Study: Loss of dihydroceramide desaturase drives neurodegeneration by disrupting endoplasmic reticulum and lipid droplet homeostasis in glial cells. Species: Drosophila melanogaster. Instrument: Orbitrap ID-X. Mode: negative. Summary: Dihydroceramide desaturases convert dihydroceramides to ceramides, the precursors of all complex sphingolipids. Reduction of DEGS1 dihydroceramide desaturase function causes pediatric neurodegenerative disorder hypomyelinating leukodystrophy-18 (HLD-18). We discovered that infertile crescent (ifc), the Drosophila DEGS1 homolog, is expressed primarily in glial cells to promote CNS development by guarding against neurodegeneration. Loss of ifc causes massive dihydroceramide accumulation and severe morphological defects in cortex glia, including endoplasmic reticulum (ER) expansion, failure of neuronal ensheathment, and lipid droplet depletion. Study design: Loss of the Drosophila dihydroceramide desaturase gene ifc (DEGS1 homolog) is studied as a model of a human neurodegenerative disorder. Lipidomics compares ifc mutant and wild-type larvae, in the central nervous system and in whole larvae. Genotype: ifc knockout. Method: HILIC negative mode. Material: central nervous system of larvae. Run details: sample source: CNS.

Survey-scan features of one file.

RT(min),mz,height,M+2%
3.41,119.947,2.5e3,-
3.41,68.996,2.4e3,-
3.41,105.046,2.3e3,-
3.41,80.975,2.2e3,-
3.41,184.028,2.2e3,-
3.41,97.965,1.8e3,-
3.41,84.028,1.8e3,-
3.41,104.035,1.7e3,-
3.45,200.048,2.2e4,55
3.45,134.866,8.8e3,-
3.45,134.036,2.3e3,-
3.48,140.976,4.7e3,-
3.48,102.056,2.9e3,-
3.48,117.055,2.4e3,-
3.48,130.956,1.7e3,-
3.51,87.973,7.6e3,-
3.51,132.954,3.2e3,-
3.51,120.057,2.8e3,-
3.51,172.028,2.6e3,-
3.51,144.970,2.1e3,-
3.51,113.989,1.9e3,-
3.51,158.082,1.9e3,-
3.57,99.009,3.2e3,-
3.57,155.036,1.8e3,-
3.57,106.923,1.8e3,-
3.60,288.779,2.2e4,-
3.60,72.943,1.5e4,-
3.60,290.776,6.4e3,-
3.60,162.982,5.9e3,-
3.60,170.997,4.3e3,-
3.60,70.945,4.0e3,-
3.60,205.075,3.6e3,-
3.60,74.940,3.1e3,-
3.60,225.113,2.6e3,-
3.60,164.012,2.5e3,-
3.60,133.052,2.4e3,-
3.63,92.928,2.4e4,-
3.63,169.098,1.4e4,-
3.63,182.057,4.9e3,-
3.63,132.030,4.5e3,-
3.63,125.900,4.5e3,-
3.63,101.024,3.5e3,-
3.63,114.056,2.9e3,-
3.63,68.996,2.2e3,-
3.67,116.035,2.4e4,-
3.67,179.056,2.3e4,-
3.67,111.019,2.2e4,-
3.67,226.993,2.0e4,-
3.67,173.009,1.9e4,-
3.67,187.097,1.5e4,-
3.67,156.041,1.4e4,-
3.67,131.046,1.3e4,-
3.67,141.030,1.2e4,-
3.67,155.046,1.1e4,-
3.67,68.013,9.3e3,-
3.67,210.931,8.6e3,-
3.67,191.020,7.2e3,-
3.67,172.063,6.9e3,-
3.67,137.035,6.2e3,-
3.67,187.060,6.1e3,-
3.67,314.906,6.1e3,-
3.67,136.051,6.0e3,-
3.67,173.495,5.8e3,-
3.67,112.051,5.4e3,-
3.67,87.045,5.3e3,-
3.67,125.035,5.0e3,-
3.67,226.012,5.0e3,-
3.67,116.034,4.3e3,-
3.67,154.025,4.2e3,-
3.67,153.030,4.2e3,-
3.67,228.990,4.0e3,-
3.67,313.908,4.0e3,-
3.67,67.030,3.8e3,-
3.67,119.035,3.6e3,-
3.67,246.053,3.5e3,-
3.67,149.045,3.5e3,-
3.67,142.998,3.4e3,-
3.67,130.014,3.4e3,-
3.67,148.051,3.0e3,-
3.67,164.046,2.8e3,-
3.67,145.050,2.8e3,-
3.67,81.046,2.7e3,-
3.67,245.103,2.6e3,-
3.67,115.040,2.6e3,-
3.67,134.061,2.6e3,-
3.67,194.057,2.6e3,-
3.67,158.047,2.4e3,-
3.67,119.947,2.3e3,-
3.67,86.025,2.2e3,-
3.67,229.108,2.1e3,-
3.67,131.044,2.1e3,-
3.67,201.077,1.9e3,-
3.67,243.087,1.9e3,-
3.67,175.062,1.8e3,-
3.67,117.029,1.8e3,-
3.67,241.072,1.7e3,-
3.70,178.051,2.4e4,-
3.70,157.052,1.5e4,-
3.70,117.019,9.1e3,-
3.70,102.020,8.8e3,-
3.70,97.040,8.0e3,-
3.70,137.940,7.3e3,-
3.70,88.003,7.2e3,-
3.70,159.031,6.9e3,-
3.70,142.051,6.8e3,-
3.70,143.035,6.7e3,-
3.70,73.029,5.6e3,-
3.70,89.024,5.5e3,-
3.70,120.056,4.4e3,-
3.70,130.051,4.3e3,-
3.70,142.041,4.2e3,-
3.70,171.139,4.0e3,-
3.70,108.020,3.8e3,-
3.70,101.061,3.4e3,-
3.70,112.004,3.3e3,-
3.70,105.046,3.1e3,-
3.70,154.087,2.9e3,-
3.70,115.076,2.8e3,-
3.70,232.925,2.7e3,-
3.70,277.129,2.7e3,-
3.70,112.040,2.6e3,-
3.70,110.036,2.5e3,-
3.70,134.036,2.3e3,-
3.70,77.014,2.3e3,-
3.70,100.040,2.2e3,-
3.70,135.020,2.2e3,-
3.70,117.045,1.8e3,-
3.70,124.051,1.7e3,-
3.73,255.229,1.9e4,-
3.73,305.081,7.3e3,-
3.73,143.071,5.4e3,-
3.73,75.009,4.8e3,-
3.73,129.055,4.3e3,-
3.73,99.926,3.8e3,-
3.73,71.014,3.1e3,-
3.73,158.036,3.1e3,-
3.73,104.025,2.4e3,-
3.73,96.985,2.1e3,-
3.73,118.030,1.9e3,-
3.73,108.045,1.7e3,-
3.76,116.928,2.2e4,-
3.76,126.903,1.4e4,-
3.76,99.009,6.2e3,-
3.76,110.025,4.8e3,-
3.76,167.057,4.8e3,-
3.76,102.056,4.6e3,-
3.76,136.943,4.4e3,-
3.76,123.056,3.0e3,-
3.76,115.040,2.9e3,-
3.76,236.005,2.7e3,-
3.76,117.928,2.5e3,-
3.76,157.087,2.4e3,-
3.76,103.015,2.1e3,-
3.79,254.015,2.4e4,-
3.79,129.019,2.1e4,-
3.79,283.259,1.3e4,-
3.79,82.030,9.9e3,-
3.79,112.051,8.6e3,-
3.79,88.039,8.6e3,-
3.79,154.947,6.6e3,-
3.79,101.024,5.7e3,-
3.79,136.051,5.0e3,-
3.79,118.041,4.1e3,-
3.79,129.018,3.8e3,-
3.79,144.975,2.7e3,-
3.79,115.076,2.6e3,-
3.79,229.072,2.4e3,-
3.79,145.040,2.0e3,-
3.79,190.035,1.9e3,-
3.79,72.993,1.9e3,-
3.79,165.040,1.9e3,-
3.79,113.060,1.9e3,-
3.79,87.003,1.7e3,-
3.82,154.026,6.0e3,-
3.82,73.029,5.2e3,-
3.82,100.986,4.5e3,-
3.82,143.108,4.4e3,-
3.82,132.057,3.7e3,-
3.82,158.036,3.4e3,-
3.82,185.082,3.2e3,-
3.82,127.051,3.1e3,-
3.82,205.072,2.9e3,-
3.82,150.056,2.8e3,-
3.82,94.030,2.6e3,-
3.82,86.025,2.3e3,-
3.82,267.069,2.3e3,-
3.82,103.003,2.0e3,-
3.82,158.082,1.9e3,-
3.82,155.036,1.8e3,-
3.85,74.025,2.2e4,-
3.85,87.045,5.7e3,-
3.85,92.022,5.7e3,-
3.85,133.040,5.1e3,-
3.85,130.051,3.7e3,-
3.85,136.040,3.0e3,-
3.85,74.991,2.8e3,-
3.85,173.045,2.4e3,-
3.85,100.040,2.2e3,-
3.85,96.960,2.2e3,-
3.88,162.031,4.3e3,-
3.88,105.046,4.2e3,-
3.88,171.102,3.9e3,-
3.88,96.985,2.2e3,-
3.88,259.130,2.0e3,-
3.88,174.956,1.9e3,-
3.88,113.024,1.8e3,-
3.91,76.970,1.6e4,-
3.91,157.123,9.6e3,-
3.91,135.045,4.4e3,-
3.91,76.969,4.1e3,-
3.91,139.051,4.0e3,-
3.91,111.056,3.2e3,-
3.91,115.040,3.1e3,-
3.91,295.808,3.0e3,-
3.91,91.040,2.9e3,-
3.91,94.030,2.6e3,-
3.91,153.030,2.4e3,-
3.91,118.030,2.1e3,-
3.91,196.064,2.1e3,-
3.91,150.031,2.0e3,-
3.91,82.041,1.8e3,-
3.91,256.232,1.8e3,-
3.94,283.259,1.2e4,-
3.94,141.030,7.0e3,-
3.94,137.035,5.0e3,-
3.94,129.055,4.8e3,-
3.94,136.943,4.8e3,-
3.94,181.052,4.5e3,-
3.94,112.004,4.2e3,-
3.94,144.057,4.1e3,-
3.94,148.051,3.9e3,-
3.94,101.061,3.7e3,-
3.94,158.036,3.7e3,-
3.94,339.200,3.7e3,-
3.94,103.004,3.6e3,-
3.94,124.040,3.1e3,-
3.94,112.040,2.8e3,-
3.94,117.928,2.7e3,-
3.94,117.046,2.7e3,-
3.94,160.051,2.2e3,-
3.94,134.036,2.1e3,-
3.94,169.911,2.1e3,-
3.94,152.046,2.0e3,-
3.94,326.187,1.8e3,-
3.97,172.958,7.6e3,-
3.97,136.051,5.6e3,-
3.97,144.045,1.9e3,-
3.97,170.082,1.9e3,-
4.01,85.004,4.4e3,-
4.01,131.035,3.1e3,-
4.01,109.942,2.2e3,-
4.01,150.056,2.2e3,-
4.01,211.001,2.1e3,-
4.04,157.052,1.4e4,-
4.04,134.047,1.2e4,-
4.04,132.929,7.0e3,-
4.04,167.058,6.6e3,-
4.04,125.035,6.3e3,-
4.04,168.050,5.3e3,-
4.04,110.025,4.5e3,-
4.04,125.900,4.3e3,-
4.04,179.056,3.5e3,-
4.04,237.091,2.9e3,-
4.04,115.051,2.4e3,-
4.04,181.014,2.2e3,-
4.04,236.105,2.2e3,-
4.04,257.240,2.0e3,-
4.04,196.064,2.0e3,-
4.04,273.077,1.9e3,-
4.04,113.024,1.9e3,-
4.04,107.050,1.8e3,-
4.04,184.061,1.8e3,-
4.04,335.902,1.8e3,-
4.04,169.087,1.7e3,-
4.07,173.082,6.1e3,-
4.07,171.067,5.4e3,-
4.07,116.927,5.0e3,-
4.07,159.066,3.4e3,-
4.07,185.155,2.6e3,-
4.07,111.009,2.2e3,-
4.07,120.020,2.0e3,-
4.07,87.003,1.8e3,-
4.07,104.025,1.8e3,-
4.10,92.033,2.2e3,-
4.10,157.040,1.7e3,-
4.13,68.014,2.2e4,-
4.13,143.108,3.6e3,-
4.13,136.040,3.2e3,-
4.13,215.056,2.8e3,-
4.13,245.115,2.5e3,-
4.13,195.906,2.2e3,-
4.13,77.014,2.0e3,-
4.13,201.113,2.0e3,-
4.16,109.041,5.8e3,-
4.16,108.020,4.6e3,-
4.16,137.035,4.4e3,-
4.16,94.013,4.3e3,-
4.16,144.057,4.0e3,-
4.16,179.056,4.0e3,-
4.16,129.056,3.9e3,-
4.16,112.004,3.1e3,-
4.16,158.047,2.5e3,-
4.16,117.046,2.3e3,-
4.16,146.045,2.3e3,-
4.19,157.052,1.4e4,-
4.19,148.044,9.8e3,-
4.19,195.049,7.6e3,-
4.19,136.051,5.9e3,-
4.19,102.056,5.1e3,-
4.19,137.940,4.3e3,-
4.19,112.040,2.9e3,-
4.19,127.051,2.8e3,-
4.19,156.056,2.8e3,-
4.19,115.051,2.7e3,-
4.19,129.092,2.3e3,-
4.19,157.087,2.2e3,-
4.19,160.025,2.1e3,-
4.19,202.062,1.9e3,-
4.23,166.052,2.2e4,-
4.23,96.977,1.2e4,-
4.23,235.954,8.1e3,-
4.23,336.899,6.2e3,-
4.23,154.026,5.8e3,-
4.23,143.035,5.0e3,-
4.23,171.102,4.2e3,-
4.23,105.046,4.0e3,-
4.23,253.086,3.8e3,-
4.23,171.139,3.6e3,-
4.23,73.029,3.5e3,-
4.23,144.975,3.2e3,-
4.23,94.030,2.7e3,-
4.23,146.036,2.6e3,-
4.23,174.017,2.4e3,-
4.23,132.030,2.3e3,-
4.23,134.036,2.2e3,-
4.23,145.051,2.1e3,-
4.23,103.015,2.1e3,-
4.23,110.940,2.0e3,-
4.23,285.271,1.9e3,-
4.26,74.025,2.3e4,-
4.26,120.057,6.1e3,-
4.26,125.900,4.9e3,-
4.26,135.045,4.6e3,-
4.26,158.036,4.1e3,-
4.26,99.045,2.8e3,-
4.26,153.030,2.8e3,-
4.26,81.046,2.8e3,-
4.26,165.030,2.3e3,-
4.26,94.005,2.1e3,-
4.26,172.051,1.8e3,-
4.29,74.024,6.3e3,-
4.29,103.004,3.4e3,-
4.29,74.991,2.6e3,-
4.29,108.045,2.0e3,-
4.32,110.025,4.3e3,-
4.32,144.020,3.2e3,-
4.32,235.072,2.3e3,-
4.35,242.078,6.1e3,-
4.35,125.900,5.4e3,-
4.35,144.056,3.7e3,-
4.35,156.041,3.4e3,-
4.35,91.040,3.1e3,-
4.35,185.082,2.8e3,-
4.35,131.046,2.6e3,-
4.35,150.056,2.4e3,-
4.38,203.079,4.9e3,-
4.38,170.997,4.1e3,-
4.38,110.036,2.6e3,-
4.38,77.014,2.0e3,-
4.42,108.020,3.9e3,-
4.42,137.035,3.7e3,-
4.42,153.030,2.3e3,-
4.45,203.079,1.3e4,-
4.45,116.050,5.4e3,-
4.45,174.016,5.0e3,-
4.45,117.928,4.2e3,-
4.45,225.064,3.9e3,-
4.45,143.107,3.2e3,-
4.45,115.040,2.3e3,-
4.45,414.171,2.0e3,-
4.45,185.081,1.9e3,-
4.48,194.906,2.1e4,-
4.48,99.926,8.6e3,-
4.48,142.051,5.2e3,-
4.48,159.031,5.2e3,-
4.48,136.943,3.8e3,-
4.48,139.051,3.6e3,-
4.48,130.051,3.5e3,-
4.48,134.894,3.1e3,-
4.48,81.046,3.0e3,-
4.48,195.906,2.9e3,-
4.48,123.056,2.7e3,-
4.48,135.020,2.2e3,-
4.48,133.052,1.8e3,-
4.48,161.047,1.7e3,-
4.51,154.947,1.2e4,-
4.51,172.958,1.1e4,-
4.51,116.927,1.1e4,-
4.51,102.020,5.5e3,-
4.51,272.883,4.5e3,-
